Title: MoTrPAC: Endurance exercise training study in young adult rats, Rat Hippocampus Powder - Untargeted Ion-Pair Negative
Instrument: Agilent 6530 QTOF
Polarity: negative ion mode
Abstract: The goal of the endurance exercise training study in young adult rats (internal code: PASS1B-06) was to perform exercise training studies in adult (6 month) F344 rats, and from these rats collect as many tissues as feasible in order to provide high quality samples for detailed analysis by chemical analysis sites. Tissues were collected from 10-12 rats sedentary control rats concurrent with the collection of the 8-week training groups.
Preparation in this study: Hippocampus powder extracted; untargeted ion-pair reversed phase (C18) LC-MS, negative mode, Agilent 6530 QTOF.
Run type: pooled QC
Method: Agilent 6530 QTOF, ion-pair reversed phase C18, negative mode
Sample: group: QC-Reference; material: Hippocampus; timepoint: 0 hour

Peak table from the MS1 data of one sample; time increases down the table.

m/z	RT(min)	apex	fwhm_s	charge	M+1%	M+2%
584.345	15.25	2.0e3	9	-	-	-
459.130	15.25	1.4e3	6	-	-	-
469.283	15.25	9.5e2	9	-	-	-
460.285	15.25	9.3e2	5	-	-	-
526.458	15.25	9.3e2	8	-	-	-
529.347	15.25	7.8e2	7	-	-	-
566.501	15.25	7.2e2	6	-	-	-
401.345	15.25	6.1e2	8	-	-	-
601.423	15.27	2.3e3	4	-	-	-
537.258	15.27	2.0e3	7	-	-	-
526.201	15.27	1.9e3	6	-	-	-
447.172	15.27	1.6e3	5	-	-	-
589.390	15.27	1.4e3	23	-	-	-
792.187	15.27	1.3e3	4	-	-	-
608.203	15.27	1.1e3	6	-	-	-
410.162	15.27	1.1e3	7	-	-	-
1129.629	15.27	8.9e2	5	-	-	-
697.428	15.27	8.8e2	5	-	-	-
1004.336	15.27	8.4e2	9	-	-	-
820.531	15.27	8.3e2	8	-	-	-
1044.651	15.27	7.6e2	8	-	-	-
962.142	15.27	7.1e2	11	-	-	-
1126.610	15.27	6.2e2	6	-	-	-
143.991	15.28	2.5e3	14	-	-	-
659.425	15.28	2.3e3	4	1	56	-
556.446	15.28	2.3e3	6	-	-	-
534.283	15.28	1.6e3	8	-	-	-
1117.566	15.28	1.4e3	4	-	-	-
707.211	15.28	1.3e3	7	-	-	-
529.175	15.28	1.1e3	5	-	-	-
607.513	15.28	1.1e3	9	-	-	-
1022.667	15.28	1.0e3	6	1	61	-
1019.648	15.28	9.9e2	10	1	69	-
877.165	15.28	9.0e2	7	-	-	-
891.484	15.28	8.7e2	11	-	-	-
618.300	15.28	8.0e2	12	-	-	-
1041.635	15.28	7.5e2	8	-	-	-
1109.474	15.28	7.3e2	9	-	-	-
945.846	15.28	6.4e2	8	-	-	-
970.133	15.30	2.3e3	5	1	27	-
809.279	15.30	2.0e3	11	1	55	-
899.236	15.30	2.0e3	14	-	-	-
528.474	15.30	1.8e3	15	-	-	-
1032.589	15.30	1.8e3	6	1	53	-
942.505	15.30	1.7e3	7	-	-	-
939.530	15.30	1.7e3	7	1	78	-
722.331	15.30	1.6e3	8	1	41	-
725.306	15.30	1.5e3	10	-	-	-
1024.501	15.30	1.4e3	9	1	38	-
1072.755	15.30	1.0e3	4	1	76	-
936.553	15.30	1.0e3	8	-	-	-
889.515	15.30	9.2e2	8	-	-	-
1075.448	15.30	6.2e2	12	-	-	-
540.334	15.32	2.4e3	7	-	-	-
523.227	15.32	2.2e3	7	-	-	-
807.509	15.32	2.0e3	8	1	75	-
804.538	15.32	2.0e3	6	1	55	-
814.260	15.32	2.0e3	14	1	35	-
394.182	15.32	1.7e3	5	-	-	-
820.518	15.32	1.7e3	9	-	-	-
391.208	15.32	1.7e3	6	-	-	-
894.256	15.32	1.5e3	9	-	-	-
455.409	15.32	1.4e3	6	-	-	-
609.412	15.32	1.4e3	5	1	57	-
477.393	15.32	1.3e3	5	-	-	-
148.970	15.32	9.2e2	12	-	-	-
800.357	15.32	8.3e2	10	-	-	-
461.366	15.32	7.8e2	10	-	-	-
471.269	15.32	7.4e2	11	-	-	-
792.583	15.32	6.7e2	10	-	-	-
1022.736	15.32	6.6e2	5	-	-	-
630.515	15.32	6.6e2	14	-	-	-
381.245	15.32	6.3e2	13	-	-	-
806.304	15.33	2.1e3	11	1	38	-
530.304	15.33	1.3e3	14	-	-	-
803.332	15.33	1.3e3	10	1	60	-
891.281	15.33	1.1e3	9	-	-	-
979.232	15.33	1.1e3	10	-	-	-
905.494	15.33	8.0e2	13	-	-	-
532.301	15.33	7.8e2	6	-	-	-
976.262	15.33	6.0e2	7	-	-	-
572.318	15.35	2.3e3	10	-	-	-
389.310	15.35	2.1e3	16	-	-	-
1045.665	15.35	1.9e3	7	1	71	-
806.501	15.35	1.6e3	13	-	-	-
485.282	15.35	1.6e3	7	-	-	-
1131.680	15.35	1.3e3	8	1	111	-
1153.630	15.35	1.0e3	6	-	-	-
1067.653	15.35	1.0e3	6	1	89	-
141.017	15.35	9.0e2	17	-	-	-
811.487	15.35	7.9e2	7	-	-	-
476.183	15.35	7.8e2	6	-	-	-
792.483	15.35	7.7e2	11	-	-	-
599.471	15.35	7.5e2	9	-	-	-
401.266	15.35	7.3e2	5	-	-	-
1108.461	15.35	6.8e2	17	-	-	-
1130.642	15.35	6.4e2	6	-	-	-
990.471	15.35	6.4e2	15	-	-	-
321.211	15.37	9.1e2	6	-	-	-
561.356	15.37	8.2e2	23	-	-	-
